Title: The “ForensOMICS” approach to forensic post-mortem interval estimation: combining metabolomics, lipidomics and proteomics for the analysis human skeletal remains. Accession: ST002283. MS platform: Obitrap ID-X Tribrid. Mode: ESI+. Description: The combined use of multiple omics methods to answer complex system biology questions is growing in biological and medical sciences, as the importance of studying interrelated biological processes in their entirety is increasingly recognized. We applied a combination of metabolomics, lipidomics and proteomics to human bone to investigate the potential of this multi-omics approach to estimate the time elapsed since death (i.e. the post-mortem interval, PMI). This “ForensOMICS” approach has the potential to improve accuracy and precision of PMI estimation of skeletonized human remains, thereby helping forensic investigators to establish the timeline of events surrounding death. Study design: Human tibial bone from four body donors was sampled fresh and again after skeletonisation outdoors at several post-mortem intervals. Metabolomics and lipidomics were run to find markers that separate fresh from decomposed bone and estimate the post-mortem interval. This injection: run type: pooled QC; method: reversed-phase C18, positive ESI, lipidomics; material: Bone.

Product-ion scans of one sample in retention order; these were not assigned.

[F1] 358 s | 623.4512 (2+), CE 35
[133.086,73];
[133.458,12];
[141.462,11];
[173.455,77];
[173.465,100];
[175.097,13];
[177.112,54];
[255.524,15];
[257.675,15];
[265.165,21];
[313.309,21];
[346.126,16];
[353.217,17];
[364.950,16];
[431.848,22];
[816.366,22];
[1052.761,16]

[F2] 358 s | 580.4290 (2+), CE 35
[107.618,6];
[110.333,6];
[110.342,7];
[114.195,7];
[117.933,6];
[133.086,38];
[153.587,7];
[173.459,100];
[174.785,8];
[177.112,19];
[184.504,8];
[185.397,8];
[199.125,11];
[224.665,9];
[298.903,10];
[741.465,13];
[864.722,10];
[1122.545,11]

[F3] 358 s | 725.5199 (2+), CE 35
[128.211,8];
[131.070,9];
[133.086,100];
[146.093,9];
[170.684,9];
[173.457,100];
[173.466,40];
[175.096,13];
[177.112,51];
[190.646,10];
[211.714,10];
[221.137,13];
[221.155,11];
[254.980,11];
[447.363,11];
[774.087,12];
[813.881,13];
[856.604,13];
[922.356,12];
[1010.905,11];
[1351.160,11];
[1356.244,12];
[1429.586,13]

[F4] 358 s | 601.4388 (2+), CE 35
[112.320,6];
[117.091,11];
[121.828,5];
[127.968,5];
[129.911,6];
[133.086,81];
[133.145,6];
[134.089,11];
[136.793,5];
[160.148,6];
[173.453,14];
[173.462,100];
[174.164,6];
[177.112,39];
[198.404,6];
[199.125,12];
[221.639,9];
[247.430,7];
[271.492,7];
[367.336,13];
[438.694,7];
[511.814,8];
[566.762,6];
[593.427,15];
[593.931,7];
[682.460,7];
[848.509,8];
[1050.774,9]

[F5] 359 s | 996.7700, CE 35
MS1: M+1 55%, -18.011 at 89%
[99.087,49];
[99.876,48];
[117.992,60];
[139.146,79];
[168.856,69];
[231.125,81];
[310.844,70];
[318.076,90];
[480.890,91];
[526.710,91];
[562.842,95];
[980.021,100]

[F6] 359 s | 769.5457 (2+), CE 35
[131.070,8];
[133.086,98];
[155.099,8];
[160.526,6];
[163.736,6];
[169.062,8];
[173.462,100];
[177.112,43];
[193.891,7];
[199.124,8];
[203.840,9];
[210.348,7];
[221.138,34];
[229.651,9];
[271.530,8];
[309.191,8];
[311.392,7];
[341.342,18];
[448.705,10];
[506.849,10];
[553.501,9];
[769.550,23];
[916.565,9];
[1004.618,10];
[1256.892,11];
[1475.157,13]

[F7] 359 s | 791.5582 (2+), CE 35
[133.086,81];
[134.089,6];
[137.964,5];
[140.900,5];
[144.949,6];
[145.706,6];
[173.460,100];
[174.405,7];
[177.112,38];
[177.139,6];
[183.140,6];
[199.134,8];
[221.138,13];
[226.724,7];
[341.342,12];
[494.467,7];
[500.089,8];
[695.783,8];
[822.816,8];
[976.389,8];
[1109.621,10];
[1531.816,9]

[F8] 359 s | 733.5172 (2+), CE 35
[133.086,100];
[138.248,5];
[144.194,6];
[152.874,6];
[168.969,8];
[173.457,72];
[173.467,25];
[177.112,50];
[221.138,22];
[280.857,9];
[313.310,28];
[357.336,7];
[362.418,7];
[397.242,8];
[512.694,8];
[554.191,8];
[563.072,8];
[566.154,7];
[663.992,8];
[684.828,8];
[796.407,8];
[1008.731,10];
[1096.793,10];
[1184.839,14];
[1201.834,10]

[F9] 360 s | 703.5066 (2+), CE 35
[131.070,7];
[133.086,100];
[134.089,17];
[173.460,44];
[177.112,47];
[178.115,16];
[184.073,82];
[185.076,13];
[199.125,6];
[199.627,8];
[221.138,23];
[221.639,5];
[222.141,7];
[243.653,5];
[265.164,9];
[283.175,9];
[309.190,5];
[341.341,8];
[342.345,10];
[353.215,6];
[386.372,5];
[687.512,5];
[695.998,10];
[696.499,8];
[705.010,11];
[705.511,32];
[961.599,6];
[994.736,5];
[1006.622,6];
[1038.791,5];
[1050.655,8];
[1081.787,5];
[1082.799,6];
[1126.825,11];
[1170.856,9];
[1214.883,7]

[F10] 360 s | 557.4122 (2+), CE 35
[108.941,9];
[109.990,9];
[111.191,9];
[114.878,9];
[133.086,82];
[144.744,11];
[147.341,23];
[147.351,27];
[147.362,42];
[147.371,18];
[147.391,12];
[159.033,12];
[165.128,11];
[173.459,100];
[177.112,28];
[178.212,11];
[192.082,13];
[207.747,13];
[220.049,14];
[221.138,15];
[221.797,12];
[238.740,15];
[240.268,12];
[257.404,12];
[295.095,14];
[335.557,13];
[349.585,15];
[349.805,13];
[371.052,17];
[453.289,15];
[552.911,14];
[554.919,13]

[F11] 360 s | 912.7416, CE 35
[95.086,83];
[109.101,70];
[137.875,65];
[168.001,61];
[177.804,70];
[219.083,60];
[237.991,71];
[245.191,78];
[246.167,65];
[262.980,77];
[313.272,100];
[347.913,75];
[405.952,73];
[494.103,68];
[505.121,67];
[547.471,95];
[553.021,90]

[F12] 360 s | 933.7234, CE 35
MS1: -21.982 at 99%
[109.931,56];
[114.872,49];
[133.086,81];
[216.748,78];
[237.861,83];
[249.036,82];
[262.178,71];
[294.322,94];
[558.012,93];
[584.299,100];
[594.117,92];
[726.084,97]

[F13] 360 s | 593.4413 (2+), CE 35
[120.877,7];
[133.086,35];
[145.204,8];
[152.222,7];
[171.826,7];
[173.460,100];
[174.649,10];
[177.112,16];
[182.195,8];
[194.933,8];
[221.138,19];
[225.860,9];
[246.562,9];
[328.599,10];
[352.186,10];
[358.561,11];
[459.555,9];
[907.206,11];
[953.100,12]

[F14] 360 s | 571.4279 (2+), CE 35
[110.113,9];
[111.236,9];
[115.260,8];
[133.086,100];
[147.315,11];
[147.342,12];
[147.352,37];
[147.363,38];
[147.373,11];
[147.382,17];
[147.393,11];
[147.400,11];
[147.475,11];
[157.746,10];
[159.102,12];
[173.455,26];
[173.464,54];
[177.112,57];
[192.483,13];
[195.606,12];
[221.138,17];
[277.286,14];
[279.226,14];
[308.594,13];
[316.795,11];
[440.425,14];
[450.653,13];
[554.434,15];
[861.918,17];
[931.691,16];
[1127.561,17]

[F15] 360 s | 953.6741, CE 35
[95.085,4];
[97.101,3];
[108.855,2];
[115.024,3];
[122.933,3];
[122.943,4];
[131.051,3];
[133.086,8];
[133.163,3];
[141.920,3];
[177.112,7];
[190.015,3];
[233.056,4];
[655.494,5];
[953.675,100]

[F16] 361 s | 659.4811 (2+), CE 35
[117.091,11];
[124.080,7];
[133.086,100];
[134.089,7];
[173.461,74];
[175.096,9];
[177.112,56];
[199.125,14];
[221.138,26];
[229.651,7];
[265.164,11];
[309.190,11];
[341.341,17];
[342.344,9];
[353.217,16];
[385.368,13];
[397.244,10];
[493.389,7];
[494.392,11];
[524.826,9];
[642.489,14];
[651.466,13];
[679.404,10];
[696.438,10];
[784.496,7];
[811.487,9];
[828.516,8];
[872.541,8];
[916.566,10];
[992.743,13];
[1036.772,7];
[1037.775,9];
[1080.794,10];
[1081.796,9];
[1124.822,8];
[1125.823,10]

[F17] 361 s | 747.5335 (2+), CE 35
[133.086,100];
[134.089,9];
[173.458,64];
[173.467,13];
[175.096,9];
[177.112,60];
[199.125,16];
[207.637,7];
[221.138,33];
[221.640,9];
[229.651,8];
[243.151,11];
[251.665,10];
[265.165,9];
[279.014,7];
[291.690,7];
[309.190,12];
[327.200,9];
[341.342,17];
[343.624,7];
[353.217,16];
[369.492,7];
[385.367,10];
[423.589,7];
[631.916,7];
[739.520,15];
[747.537,9];
[855.509,9];
[899.551,8];
[1004.617,15];
[1007.487,8];
[1169.867,9];
[1212.875,11];
[1213.880,10];
[1300.922,12];
[1301.917,10]

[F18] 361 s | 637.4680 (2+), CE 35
[117.091,8];
[129.078,5];
[133.086,100];
[134.089,11];
[145.812,7];
[147.327,5];
[147.336,10];
[147.347,11];
[147.356,23];
[147.366,10];
[147.377,10];
[158.955,6];
[169.690,7];
[173.462,51];
[177.112,50];
[178.115,8];
[179.092,7];
[199.125,8];
[203.098,7];
[221.138,10];
[243.151,7];
[259.369,8];
[341.340,8];
[355.406,8];
[380.176,8];
[552.931,8];
[740.466,10];
[756.206,8];
[828.520,10];
[874.843,8];
[911.973,11];
[1019.713,8];
[1027.322,8];
[1037.767,12];
[1049.236,9]

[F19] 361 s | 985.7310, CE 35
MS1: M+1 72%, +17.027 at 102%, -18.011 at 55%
[157.102,5];
[357.910,6];
[454.202,6];
[507.346,6];
[529.275,6];
[615.384,6];
[673.501,10];
[897.640,50];
[911.644,7];
[944.977,6];
[967.714,13];
[985.727,100]

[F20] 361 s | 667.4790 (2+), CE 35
[124.582,5];
[131.070,11];
[133.086,100];
[173.462,67];
[177.112,69];
[178.116,7];
[184.268,5];
[199.125,12];
[207.638,7];
[209.716,6];
[221.138,36];
[229.651,6];
[263.099,5];
[283.175,8];
[312.153,6];
[313.311,11];
[344.812,5];
[355.464,6];
[357.338,11];
[369.648,7];
[421.536,6];
[516.812,6];
[547.337,6];
[597.681,7];
[633.696,7];
[658.962,9];
[667.477,11];
[674.732,7];
[776.933,8];
[828.513,10];
[916.562,8];
[927.704,6];
[960.587,6];
[965.720,7];
[1052.772,8];
[1053.768,8]

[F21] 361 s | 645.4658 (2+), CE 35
[117.091,11];
[124.080,6];
[131.070,7];
[133.086,100];
[134.089,5];
[173.455,18];
[173.465,23];
[175.096,5];
[177.112,55];
[199.125,13];
[207.638,5];
[221.138,26];
[221.640,5];
[243.151,9];
[265.164,9];
[283.175,7];
[309.191,10];
[313.310,15];
[353.216,12];
[357.336,15];
[459.281,5];
[460.282,8];
[628.474,6];
[636.952,6];
[690.715,5];
[767.465,6];
[784.488,10];
[828.516,7];
[855.512,5];
[872.539,7];
[916.567,5];
[964.712,6];
[1008.735,7];
[1096.789,5];
[1097.793,10];
[1188.129,5]

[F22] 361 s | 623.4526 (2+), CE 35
[115.075,5];
[117.091,15];
[133.086,100];
[154.252,5];
[173.456,30];
[173.466,17];
[175.097,6];
[177.112,43];
[199.125,10];
[221.138,23];
[243.150,5];
[265.165,9];
[279.231,6];
[309.190,8];
[313.310,13];
[353.217,8];
[355.449,6];
[357.334,10];
[415.856,6];
[540.331,5];
[615.438,9];
[623.459,8];
[679.412,7];
[696.432,6];
[723.441,11];
[740.463,7];
[784.490,8];
[872.540,9];
[877.657,5];
[917.566,6];
[920.680,6];
[964.693,5];
[1008.737,7];
[1009.748,7];
[1053.764,7];
[1097.791,8]

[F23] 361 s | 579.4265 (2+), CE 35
[117.091,8];
[133.086,100];
[134.089,7];
[147.344,8];
[147.354,14];
[147.365,13];
[147.375,6];
[173.460,34];
[177.112,60];
[199.125,16];
[221.138,26];
[265.165,10];
[279.232,32];
[280.234,5];
[283.174,6];
[353.218,9];
[357.338,5];
[450.275,8];
[571.410,7];
[571.717,5];
[591.359,6];
[592.181,6];
[680.414,8];
[696.436,9];
[711.654,5];
[723.438,6];
[740.467,7];
[767.461,6];
[784.489,7];
[811.489,6];
[859.636,6];
[876.658,8];
[877.658,5];
[921.684,8];
[964.707,5];
[965.710,8]

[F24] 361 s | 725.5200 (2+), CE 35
[131.070,6];
[133.086,100];
[134.089,5];
[173.459,31];
[177.112,46];
[199.125,10];
[221.138,24];
[221.640,5];
[229.652,6];
[243.151,6];
[273.678,5];
[283.175,8];
[309.191,8];
[327.201,6];
[341.342,14];
[353.217,11];
[385.368,11];
[397.244,7];
[717.003,7];
[717.509,10];
[725.522,10];
[811.492,6];
[872.540,7];
[916.569,9];
[917.575,6];
[960.595,5];
[961.598,5];
[1004.620,6];
[1005.628,5];
[1036.772,5];
[1048.648,7];
[1125.824,6];
[1168.845,8];
[1169.852,7];
[1213.877,12];
[1256.897,6]

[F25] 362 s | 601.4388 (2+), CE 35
[117.091,9];
[120.361,5];
[120.616,5];
[121.655,5];
[124.080,7];
[127.705,6];
[133.086,100];
[134.089,19];
[135.791,6];
[142.321,6];
[154.376,7];
[171.121,7];
[173.456,43];
[173.465,42];
[177.112,61];
[221.138,13];
[278.532,7];
[313.311,11];
[329.320,8];
[353.216,9];
[353.603,9];
[357.339,7];
[472.787,10];
[481.302,9];
[593.427,10];
[622.368,9];
[673.749,9];
[726.261,8];
[785.494,11];
[829.521,11];
[921.685,11];
[950.200,9];
[965.713,10]

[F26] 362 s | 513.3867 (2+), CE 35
[117.090,9];
[133.086,100];
[134.089,11];
[173.456,32];
[173.466,19];
[177.112,42];
[199.125,18];
[199.626,6];
[221.138,33];
[239.149,5];
[243.151,12];
[265.164,7];
[283.174,15];
[308.807,9];
[309.191,7];
[313.310,8];
[318.792,18];
[327.201,35];
[328.205,28];
[336.802,10];
[353.216,9];
[363.790,12];
[384.235,13];
[408.788,19];
[426.798,17];
[471.796,19];
[489.807,13];
[496.392,12];
[503.306,8];
[504.874,5];
[547.332,13];
[591.358,11];
[635.386,9];
[679.415,6];
[788.604,5];
[832.631,7]

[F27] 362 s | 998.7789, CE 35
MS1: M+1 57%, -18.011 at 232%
[103.109,51];
[105.070,73];
[105.126,66];
[107.085,57];
[119.867,60];
[120.836,67];
[133.086,100];
[135.117,86];
[149.054,70];
[180.832,95];
[205.787,88];
[355.817,89];
[380.013,93];
[455.889,99];
[495.775,95]

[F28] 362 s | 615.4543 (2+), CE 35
[121.464,11];
[124.080,14];
[133.086,100];
[148.866,12];
[155.231,12];
[167.024,13];
[173.455,93];
[173.465,92];
[177.112,50];
[184.637,13];
[199.125,16];
[213.986,11];
[221.138,43];
[246.619,13];
[274.934,13];
[285.006,12];
[285.241,12];
[302.700,13];
[312.104,16];
[621.795,15];
[784.492,13];
[895.869,14];
[926.945,15];
[955.206,16]

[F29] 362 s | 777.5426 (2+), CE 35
[133.086,63];
[134.656,8];
[135.366,9];
[143.100,8];
[146.608,8];
[164.743,9];
[173.457,100];
[173.466,34];
[177.112,28];
[213.315,10];
[221.138,13];
[291.475,11];
[298.417,10];
[606.982,12];
[718.615,12];
[725.419,10];
[769.534,13];
[819.297,10];
[886.725,11];
[1022.930,11];
[1042.804,10];
[1232.152,11];
[1275.970,14]

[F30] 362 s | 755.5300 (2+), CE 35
[133.086,47];
[134.089,8];
[136.295,7];
[156.150,8];
[166.550,7];
[166.709,6];
[166.731,7];
[173.459,100];
[177.112,23];
[184.073,10];
[221.138,15];
[221.640,7];
[231.538,7];
[313.309,11];
[357.337,11];
[466.487,9];
[843.758,9];
[1121.109,8];
[1320.347,8];
[1398.297,7]

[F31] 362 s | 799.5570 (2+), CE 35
[133.086,100];
[147.337,13];
[147.347,17];
[147.357,41];
[147.367,24];
[147.376,15];
[147.386,13];
[153.157,11];
[162.441,12];
[173.262,13];
[173.457,74];
[173.466,28];
[177.112,38];
[209.437,12];
[221.138,26];
[273.247,14];
[286.429,12];
[289.968,13];
[300.501,13];
[309.191,18];
[326.477,14];
[387.380,13];
[390.940,14];
[415.219,14];
[417.327,14];
[502.727,14];
[535.104,18];
[547.475,14];
[641.427,14];
[746.594,15];
[970.820,15];
[1475.082,17]

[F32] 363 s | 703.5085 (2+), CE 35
[131.070,7];
[133.086,100];
[134.089,6];
[173.462,36];
[175.096,5];
[177.112,47];
[178.115,4];
[184.073,26];
[199.125,9];
[221.138,25];
[229.651,6];
[243.152,4];
[265.164,11];
[283.176,6];
[309.192,8];
[341.341,14];
[353.217,6];
[385.368,10];
[397.243,5];
[686.514,4];
[694.992,5];
[695.496,9];
[784.489,5];
[828.512,6];
[872.544,5];
[916.562,5];
[960.594,5];
[1004.616,4];
[1048.636,4];
[1080.790,4];
[1081.804,7];
[1125.836,5];
[1168.848,4];
[1169.845,6];
[1213.877,5];
[1257.896,5]

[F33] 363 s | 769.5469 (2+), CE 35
[131.070,10];
[133.086,100];
[134.089,6];
[173.454,14];
[173.463,50];
[175.096,8];
[177.112,46];
[199.125,15];
[221.138,23];
[243.151,7];
[265.165,7];
[283.173,5];
[297.315,5];
[341.341,18];
[353.218,6];
[385.369,14];
[478.454,5];
[616.087,5];
[761.536,14];
[769.556,24];
[916.569,5];
[960.590,7];
[961.595,6];
[1004.607,9];
[1048.645,6];
[1058.769,6];
[1080.793,7];
[1093.676,9];
[1168.839,7];
[1213.877,6];
[1223.510,5];
[1257.903,6];
[1300.930,6];
[1301.922,8];
[1345.954,6];
[1389.983,8]

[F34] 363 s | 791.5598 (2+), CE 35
[133.086,100];
[134.089,10];
[147.351,6];
[147.361,14];
[173.457,25];
[175.096,7];
[177.112,60];
[199.125,15];
[217.154,7];
[221.138,30];
[229.651,6];
[265.164,8];
[283.175,9];
[309.190,8];
[341.342,23];
[353.217,14];
[385.368,17];
[397.244,8];
[503.458,9];
[648.531,8];
[747.599,12];
[774.566,7];
[783.047,7];
[783.547,16];
[960.593,8];
[987.597,8];
[1048.644,8];
[1049.644,9];
[1092.667,9];
[1093.680,6];
[1137.699,8];
[1169.850,7];
[1257.894,8];
[1300.923,8];
[1389.989,7];
[1434.021,7]

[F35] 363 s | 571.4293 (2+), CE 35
[117.091,11];
[124.080,8];
[131.070,6];
[133.086,100];
[155.099,8];
[173.458,57];
[175.096,6];
[177.112,39];
[199.125,18];
[221.138,31];
[243.151,7];
[265.165,6];
[283.175,6];
[309.192,6];
[341.342,10];
[353.218,5];
[371.228,13];
[372.232,11];
[385.368,8];
[428.262,9];
[428.762,9];
[436.775,8];
[554.433,25];
[563.416,8];
[591.357,11];
[608.384,7];
[635.386,11];
[679.412,7];
[696.436,9];
[723.436,8];
[740.462,5];
[811.488,5];
[861.666,6];
[904.691,9];
[948.714,9];
[993.746,7]

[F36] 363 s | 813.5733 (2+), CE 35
[146.093,14];
[161.117,9];
[173.458,98];
[173.467,15];
[174.029,9];
[175.096,11];
[177.112,100];
[184.073,8];
[199.125,16];
[219.154,9];
[221.138,51];
[229.651,13];
[243.151,15];
[244.367,10];
[297.314,12];
[309.191,13];
[329.064,10];
[341.341,26];
[350.545,10];
[353.217,17];
[377.810,10];
[385.367,11];
[397.243,16];
[500.186,11];
[523.700,9];
[725.496,14];
[759.543,9];
[784.490,13];
[805.060,10];
[805.560,25];
[813.579,88];
[1004.620,15];
[1080.794,13];
[1136.705,15];
[1180.729,13];
[1300.929,12]

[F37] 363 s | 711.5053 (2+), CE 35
[133.086,100];
[134.089,12];
[147.343,10];
[147.352,14];
[147.363,13];
[147.372,8];
[155.099,8];
[173.457,30];
[173.466,14];
[175.097,9];
[177.112,62];
[180.975,8];
[186.025,7];
[199.125,10];
[201.556,8];
[221.138,31];
[229.754,6];
[235.296,8];
[247.968,7];
[309.190,11];
[313.309,12];
[351.610,7];
[357.337,8];
[397.242,10];
[501.339,7];
[502.069,7];
[703.490,12];
[703.996,20];
[816.611,9];
[917.575,12];
[944.572,8];
[1005.617,12];
[1053.775,9];
[1097.796,12];
[1229.860,8];
[1273.905,9]

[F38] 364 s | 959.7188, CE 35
[97.032,2];
[170.830,3];
[225.918,4];
[228.904,3];
[242.199,3];
[329.152,3];
[339.377,3];
[454.504,4];
[510.223,4];
[613.473,4];
[615.387,3];
[647.485,6];
[703.476,5];
[871.626,27];
[941.701,15];
[959.711,100]

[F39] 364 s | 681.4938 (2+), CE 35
[121.529,8];
[124.755,10];
[131.070,10];
[133.086,95];
[145.218,12];
[160.161,12];
[166.054,11];
[173.456,100];
[173.466,45];
[177.112,28];
[178.387,11];
[221.139,19];
[230.237,12];
[243.151,13];
[313.924,12];
[317.255,13];
[386.134,14];
[463.373,16];
[471.094,18];
[1008.211,16];
[1132.816,18];
[1198.198,14]

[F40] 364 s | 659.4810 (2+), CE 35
[117.091,10];
[119.444,6];
[121.292,8];
[126.824,6];
[131.070,9];
[133.059,6];
[133.086,100];
[134.089,10];
[147.336,7];
[147.345,16];
[147.356,31];
[147.365,18];
[147.375,11];
[147.385,7];
[148.215,8];
[157.187,8];
[173.464,42];
[177.112,42];
[181.045,8];
[199.655,8];
[209.414,8];
[210.300,7];
[221.139,16];
[233.084,9];
[258.045,9];
[269.376,9];
[341.341,13];
[353.218,13];
[386.483,10];
[525.327,15];
[644.199,10];
[948.719,15];
[1051.262,10];
[1316.776,10]
